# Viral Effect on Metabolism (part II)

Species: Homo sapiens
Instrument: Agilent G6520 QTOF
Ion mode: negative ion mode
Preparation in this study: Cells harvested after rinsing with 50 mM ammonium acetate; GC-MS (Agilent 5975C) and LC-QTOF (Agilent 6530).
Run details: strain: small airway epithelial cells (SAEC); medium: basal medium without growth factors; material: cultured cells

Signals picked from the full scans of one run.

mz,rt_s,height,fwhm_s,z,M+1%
446.267,1646,1.0e3,9,-,-
445.290,1647,1.2e3,6,-,-
225.080,1647,1.2e3,8,-,-
625.396,1647,9.3e2,9,-,-
402.998,1648,9.3e2,7,-,-
475.305,1649,1.8e3,14,-,-
166.025,1649,1.6e3,11,-,-
608.376,1649,1.3e3,6,-,-
326.021,1650,1.3e3,71,-,-
490.312,1650,1.1e3,8,-,-
173.077,1650,1.0e3,16,-,-
463.289,1651,1.6e3,14,-,-
262.074,1651,1.5e3,153,-,-
248.048,1651,1.1e3,27,-,-
334.142,1651,9.8e2,18,-,-
168.964,1651,8.8e2,12,-,-
132.997,1652,1.9e3,188,-,-
194.933,1654,2.0e3,21,-,-
210.921,1654,1.7e3,37,-,-
365.229,1654,1.6e3,11,-,-
445.283,1654,9.8e2,9,-,-
266.151,1654,9.7e2,28,-,-
288.913,1656,1.1e3,29,-,-
277.058,1656,9.3e2,8,-,-
608.382,1657,1.4e3,83,-,-
276.052,1657,9.0e2,5,-,-
402.995,1659,1.0e3,46,-,-
176.930,1660,1.0e3,8,-,-
624.395,1661,8.9e2,15,-,-
475.299,1662,1.4e3,23,-,-
195.035,1663,1.6e3,103,-,-
610.354,1663,9.1e2,24,-,-
460.300,1663,8.9e2,20,-,-
487.282,1664,1.1e3,23,-,-
196.906,1664,1.0e3,21,-,-
297.151,1665,9.1e2,17,-,-
311.172,1666,9.9e2,8,-,-
446.272,1666,9.3e2,12,-,-
475.303,1667,1.4e3,33,-,-
365.239,1667,1.3e3,9,-,-
352.035,1667,1.2e3,53,-,-
263.105,1667,1.1e3,17,-,-
173.078,1667,9.4e2,52,-,-
236.172,1668,1.0e3,21,-,-
318.261,1668,1.0e3,11,-,-
462.280,1668,9.5e2,9,-,-
369.101,1668,8.9e2,8,-,-
344.996,1669,1.5e3,15,-,-
318.149,1669,1.4e3,129,-,-
176.925,1669,9.5e2,6,-,-
430.249,1669,9.3e2,66,-,-
194.906,1670,1.6e3,22,-,-
194.978,1670,1.2e3,24,-,-
361.190,1670,1.1e3,145,-,-
261.124,1670,9.6e2,9,-,-
316.064,1670,9.3e2,60,-,-
294.890,1670,8.9e2,47,-,-
474.287,1670,8.8e2,5,-,-
211.065,1672,1.0e3,58,-,-
288.910,1673,1.5e3,31,-,-
214.914,1674,1.2e3,50,-,-
477.322,1674,8.9e2,19,-,-
253.071,1676,2.6e3,56,-,-
334.144,1676,1.2e3,49,-,-
257.927,1676,9.9e2,6,-,-
419.262,1677,9.6e2,17,-,-
445.279,1677,8.8e2,16,-,-
337.235,1678,1.4e3,19,-,-
327.016,1679,2.2e3,75,-,-
307.012,1679,1.7e3,44,-,-
194.982,1679,9.2e2,9,-,-
263.041,1680,1.8e3,28,-,-
180.993,1680,1.7e3,46,-,-
474.287,1680,9.4e2,16,-,-
460.307,1680,8.8e2,11,-,-
476.325,1681,1.2e3,12,-,-
344.993,1683,1.7e3,17,-,-
341.029,1683,1.6e3,54,-,-
307.016,1683,1.4e3,11,-,-
318.146,1683,9.1e2,8,-,-
392.237,1685,8.8e2,36,-,-
345.001,1687,1.6e3,9,-,-
291.101,1687,1.3e3,52,-,-
423.092,1687,1.0e3,51,-,-
237.091,1688,9.8e2,37,-,-
327.019,1689,2.2e3,6,-,-
225.077,1689,1.7e3,40,-,-
248.048,1689,1.3e3,16,-,-
489.297,1689,1.1e3,12,-,-
383.122,1690,9.9e2,53,-,-
297.153,1690,9.1e2,22,-,-
210.927,1691,1.9e3,9,-,-
117.001,1691,1.1e3,14,-,-
196.994,1692,1.5e3,16,-,-
463.285,1692,1.2e3,12,-,-
356.994,1692,1.1e3,28,-,-
211.064,1694,1.5e3,46,-,-
476.328,1694,1.1e3,24,-,-
418.254,1695,9.6e2,7,-,-
609.348,1696,1.3e3,8,1,54
462.284,1696,9.1e2,29,-,-
271.081,1697,1.8e3,60,-,-
263.040,1697,1.7e3,10,-,-
459.305,1697,1.4e3,12,-,-
325.183,1698,1.4e3,78,-,-
460.300,1698,1.1e3,32,-,-
269.248,1698,1.1e3,38,-,-
956.975,1698,1.0e3,18,-,-
196.905,1698,9.6e2,30,-,-
191.020,1699,1.9e3,180,-,-
112.986,1700,1.2e3,53,-,-
365.252,1702,1.3e3,9,-,-
176.929,1702,1.1e3,30,-,-
404.235,1702,1.1e3,21,-,-
180.992,1703,2.4e3,38,-,-
235.110,1703,1.1e3,26,-,-
432.261,1704,1.6e3,15,-,-
475.297,1704,1.2e3,24,-,-
326.023,1704,1.0e3,36,-,-
254.020,1704,1.0e3,15,-,-
347.211,1704,9.6e2,39,-,-
183.007,1704,9.2e2,60,-,-
157.031,1704,9.0e2,76,-,-
334.140,1705,1.0e3,9,-,-
194.906,1706,1.8e3,43,-,-
435.281,1706,1.5e3,44,-,-
234.922,1706,1.3e3,8,-,-
255.028,1706,1.2e3,8,-,-
356.997,1706,1.1e3,8,-,-
402.997,1706,9.6e2,10,-,-
210.925,1707,1.9e3,84,-,-
196.995,1707,1.6e3,64,-,-
344.996,1707,1.4e3,20,-,-
297.150,1707,1.0e3,17,-,-
268.155,1707,1.0e3,52,-,-
337.235,1708,1.7e3,121,-,-
274.881,1708,8.9e2,11,-,-
236.176,1709,1.0e3,22,-,-
194.980,1709,9.6e2,5,-,-
194.937,1710,2.0e3,70,-,-
225.077,1710,1.6e3,24,-,-
391.241,1710,1.1e3,12,-,-
609.355,1711,1.2e3,56,-,-
309.003,1712,9.5e2,36,-,-
271.026,1713,1.6e3,21,-,-
365.242,1713,1.2e3,7,-,-
263.101,1713,1.1e3,44,-,-
383.120,1713,9.2e2,19,-,-
288.910,1716,1.8e3,69,-,-
263.104,1716,1.1e3,17,-,-
350.106,1716,9.0e2,43,-,-
287.099,1716,8.9e2,22,-,-
356.993,1717,1.0e3,27,-,-
276.048,1718,9.8e2,18,-,-
605.996,1719,1.2e3,93,-,-
225.079,1720,1.6e3,12,-,-
344.991,1720,1.5e3,16,-,-
969.001,1720,1.2e3,115,-,-
419.244,1720,1.1e3,10,-,-
237.089,1720,9.4e2,26,-,-
125.007,1720,8.9e2,16,-,-
316.063,1721,1.2e3,83,-,-
432.263,1722,1.6e3,185,-,-
459.306,1722,1.5e3,28,-,-
334.143,1722,1.0e3,27,-,-
192.903,1722,1.0e3,49,-,-
254.022,1722,9.7e2,31,-,-
307.009,1723,1.8e3,47,-,-
234.049,1724,1.0e3,30,-,-
156.949,1725,1.8e3,37,-,-
293.175,1725,1.2e3,41,-,-
476.326,1725,9.6e2,9,-,-
304.169,1727,1.1e3,64,-,-
430.974,1728,1.4e3,142,-,-
489.298,1728,1.0e3,16,-,-
268.157,1728,9.1e2,10,-,-
352.856,1729,9.8e2,89,-,-
224.166,1730,9.0e2,11,-,-
459.312,1731,1.5e3,30,-,-
248.046,1732,1.3e3,25,-,-
214.913,1732,9.2e2,48,-,-
276.050,1733,9.2e2,5,-,-
253.071,1734,2.6e3,57,-,-
192.069,1735,1.4e3,134,-,-
194.980,1735,1.1e3,38,-,-
307.012,1736,1.9e3,61,-,-
215.036,1736,1.3e3,88,-,-
391.242,1736,1.1e3,25,-,-
269.045,1736,8.8e2,24,-,-
327.015,1738,2.2e3,202,-,-
271.028,1738,1.6e3,10,-,-
344.996,1738,1.5e3,27,-,-
592.333,1738,9.2e2,43,-,-
263.043,1739,1.8e3,19,-,-
115.076,1739,1.6e3,124,-,-
475.303,1739,1.1e3,19,-,-
234.924,1740,1.5e3,62,-,-
318.148,1741,1.4e3,56,-,-
261.128,1742,1.0e3,12,-,-
352.036,1742,9.8e2,97,-,-
